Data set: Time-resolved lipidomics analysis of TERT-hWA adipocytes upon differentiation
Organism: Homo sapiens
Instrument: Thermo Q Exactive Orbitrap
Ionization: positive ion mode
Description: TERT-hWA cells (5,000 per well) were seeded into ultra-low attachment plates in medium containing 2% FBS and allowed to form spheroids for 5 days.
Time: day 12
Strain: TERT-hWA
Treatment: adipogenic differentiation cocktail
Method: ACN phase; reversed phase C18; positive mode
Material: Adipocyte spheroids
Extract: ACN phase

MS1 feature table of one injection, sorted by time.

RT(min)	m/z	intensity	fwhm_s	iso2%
2.33	808.5421	1.0e5	11	-
2.33	313.2159	6.7e4	13	-
2.33	542.4270	5.0e4	11	-
2.33	558.9051	3.1e4	19	-
2.33	307.3038	2.9e4	19	-
2.33	251.1644	2.6e4	37	-
2.33	311.1467	1.9e4	16	-
2.38	378.3217	1.4e5	13	-
2.38	507.3697	1.1e5	13	-
2.38	573.3044	8.7e4	11	-
2.38	350.2905	6.4e4	13	-
2.38	420.2600	6.3e4	8	-
2.38	258.2430	3.6e4	16	-
2.42	485.3568	1.4e5	11	-
2.42	764.5162	1.1e5	11	-
2.42	544.3410	6.7e4	13	-
2.42	498.4007	4.7e4	16	-
2.42	372.3476	3.0e4	27	-
2.42	382.8375	2.5e4	99	-
2.46	463.3433	1.7e5	11	-
2.46	720.4899	1.0e5	11	-
2.46	530.4054	7.7e4	11	-
2.46	356.9098	7.4e4	252	-
2.46	429.3192	7.1e4	11	-
2.46	454.3745	4.7e4	21	-
2.46	498.8275	4.2e4	251	-
2.46	394.2961	3.6e4	19	-
2.46	334.2953	3.6e4	42	-
2.46	430.8542	2.3e4	75	-
2.51	280.2638	1.6e5	13	-
2.51	418.2956	9.7e4	8	-
2.51	584.4380	7.3e4	11	-
2.51	329.2449	4.9e4	11	-
2.51	346.2735	3.0e4	24	-
2.55	409.3723	1.2e5	13	-
2.55	520.3408	8.9e4	21	-
2.55	342.3005	8.6e4	128	-
2.55	356.3890	8.5e4	16	-
2.55	336.2904	6.0e4	35	-
2.55	324.2899	4.7e4	29	-
2.55	410.3483	4.2e4	16	-
2.55	412.3062	4.1e4	19	-
2.55	293.2477	3.4e4	40	-
2.55	266.1391	2.2e4	61	-
2.55	283.8903	2.1e4	16	-
2.55	266.1966	2.1e4	13	-
2.55	308.2071	2.0e4	48	-
2.60	540.4117	9.5e4	13	-
2.60	397.2942	7.4e4	13	-
2.60	368.2799	6.8e4	21	-
2.60	313.2740	6.0e4	19	-
2.60	340.2485	5.9e4	19	-
2.60	368.3163	3.9e4	19	-
2.60	273.2247	3.2e4	19	-
2.60	538.8003	2.2e4	42	-
2.60	334.8373	2.1e4	19	-
2.60	348.2751	2.0e4	13	-
2.64	341.2666	6.4e4	11	-
2.64	311.2206	4.0e4	19	-
2.64	453.1665	4.0e4	19	-
2.64	478.2930	3.6e4	13	-
2.64	306.2643	3.5e4	45	-
2.64	368.8098	2.6e4	93	-
2.69	496.3851	1.3e5	11	-
2.69	385.1786	9.0e4	19	-
2.69	375.2510	6.0e4	11	-
2.69	504.3063	4.9e4	13	-
2.69	276.2619	2.8e4	21	-
2.69	432.8379	2.0e4	24	-
2.73	285.2427	3.4e4	40	-
2.73	335.2791	1.8e4	21	-
2.77	517.3893	7.0e4	11	-
2.77	404.2653	2.4e4	19	-
2.77	314.2328	2.2e4	27	-
2.82	452.3585	1.5e5	13	-
2.82	304.8946	1.3e5	279	-
2.82	561.4155	1.3e5	8	-
2.82	532.3521	9.1e4	11	-
2.82	576.3782	8.9e4	11	-
2.82	515.3844	6.7e4	13	-
2.82	516.3897	4.1e4	19	-
2.82	436.7977	2.6e4	69	-
2.82	276.2173	2.0e4	56	-
2.86	452.3377	1.2e5	131	-
2.86	306.8520	1.1e5	295	-
2.86	430.8411	5.8e4	279	-
2.86	508.3421	4.4e4	11	-
2.86	472.3642	3.6e4	16	-
2.91	418.3534	5.1e4	11	-
2.91	436.3640	4.8e4	16	-
2.91	395.2772	4.3e4	11	-
2.91	428.3378	3.6e4	19	-
2.91	287.1546	2.2e4	24	-
2.91	283.1906	2.2e4	16	-
2.91	406.7842	2.0e4	19	-
2.91	431.9179	2.0e4	16	-
2.95	408.3326	1.6e5	13	-
2.95	343.2272	1.2e5	8	-
2.95	378.3007	7.6e4	13	-
2.95	470.3511	6.4e4	19	-
2.95	380.1990	5.0e4	83	-
2.95	355.2249	4.2e4	11	-
2.95	385.1542	3.9e4	120	-
2.95	432.7987	3.6e4	198	-
2.95	514.8145	2.9e4	53	-
2.95	252.0504	2.9e4	40	-
2.99	384.3112	2.8e4	37	-
2.99	321.2408	2.6e4	29	-
3.04	372.3477	1.7e5	13	-
3.04	448.3386	7.8e4	11	-
3.04	400.3429	3.2e4	11	-
3.04	648.4242	3.1e4	19	-
3.04	486.7980	2.6e4	61	-
3.04	376.2335	1.9e4	16	-
3.08	399.3586	1.6e5	11	-
3.08	426.3243	8.6e4	11	-
3.08	402.2855	8.2e4	8	-
3.08	352.2467	7.2e4	16	-
3.08	392.3371	5.6e4	171	-
3.08	834.6156	5.5e4	13	-
3.08	328.2484	2.5e4	35	-
3.08	288.2536	2.5e4	29	-
3.08	269.1750	2.1e4	48	-
3.08	276.1811	1.9e4	21	-
3.13	328.3212	1.0e5	102	-
3.13	428.3742	6.3e4	19	-
3.13	398.3633	3.8e4	21	-
3.13	500.7866	2.9e4	32	-
3.13	536.8031	2.5e4	29	-
3.13	550.8442	2.2e4	34	-
3.13	264.9287	2.0e4	32	-
3.17	790.5895	9.1e4	13	-
3.17	401.2326	5.8e4	13	-
3.17	407.3365	4.7e4	11	-
3.17	295.2632	2.3e4	42	-
3.17	267.1206	2.1e4	35	-
3.17	392.2655	2.0e4	21	-
3.22	376.1909	1.5e5	11	-
3.22	746.5630	1.4e5	13	-
3.22	360.3627	8.0e4	11	-
3.22	394.2956	3.2e4	19	-
3.22	366.2643	2.8e4	21	-
3.22	470.8127	2.6e4	37	-
3.22	399.1778	2.5e4	19	-
3.22	340.2846	2.4e4	37	-
3.22	513.3886	2.2e4	16	-
3.22	251.1278	2.1e4	27	-
3.26	311.2560	1.5e5	57	-
3.26	329.2451	1.3e5	13	-
3.26	289.2530	6.7e4	13	-
3.26	313.2142	2.8e4	32	-
3.30	702.5371	1.7e5	13	-
3.30	320.2798	7.6e4	11	-
3.30	348.3110	6.4e4	19	-
3.30	359.2542	5.3e4	511	-
3.30	342.3370	2.9e4	62	-
3.35	516.3906	9.3e4	11	-
3.35	440.8698	8.3e4	311	-
3.35	262.2532	3.9e4	316	-
3.35	306.1915	3.2e4	29	-
3.39	550.3755	1.4e5	13	-
3.39	333.3002	1.3e5	88	-
3.39	450.3219	1.2e5	110	-
3.39	687.3570	1.1e5	13	-
3.39	567.3557	1.0e5	13	-
3.39	527.3870	8.8e4	13	-
3.39	609.3408	8.5e4	13	-
3.39	341.2663	7.8e4	11	-
3.39	544.3375	6.7e4	13	-
3.39	432.3693	6.0e4	21	-
3.39	755.3435	6.0e4	13	-
3.39	671.3303	5.7e4	16	-
3.39	511.3883	5.3e4	11	-
3.39	649.3487	4.3e4	13	-
3.39	555.3971	3.9e4	14	-
3.39	273.2212	3.6e4	40	-
3.39	274.1650	3.5e4	166	-
3.39	405.2642	3.2e4	91	-
3.39	292.2122	3.0e4	85	-
3.39	313.2362	2.2e4	22	-
3.44	409.2931	4.9e4	16	-
3.44	427.2459	3.9e4	83	-
3.44	318.1662	3.8e4	128	-
3.44	560.8725	3.6e4	214	-
3.44	260.1496	2.6e4	56	-
3.48	486.3461	1.7e5	11	-
3.48	307.3039	7.6e4	57	-
3.48	418.3166	5.1e4	11	-
3.48	356.3161	4.2e4	48	-
3.48	308.2072	3.1e4	22	-
3.48	420.2598	2.8e4	27	-
3.48	335.2557	2.5e4	51	-
3.53	636.4242	1.6e5	19	-
3.53	381.2039	1.5e5	8	-
3.53	472.3637	1.4e5	11	-
3.53	448.3637	8.2e4	8	-
3.53	254.2481	6.8e4	16	-
3.53	259.2057	4.8e4	249	-
3.53	352.2335	3.3e4	171	-
3.53	430.2654	2.8e4	43	-
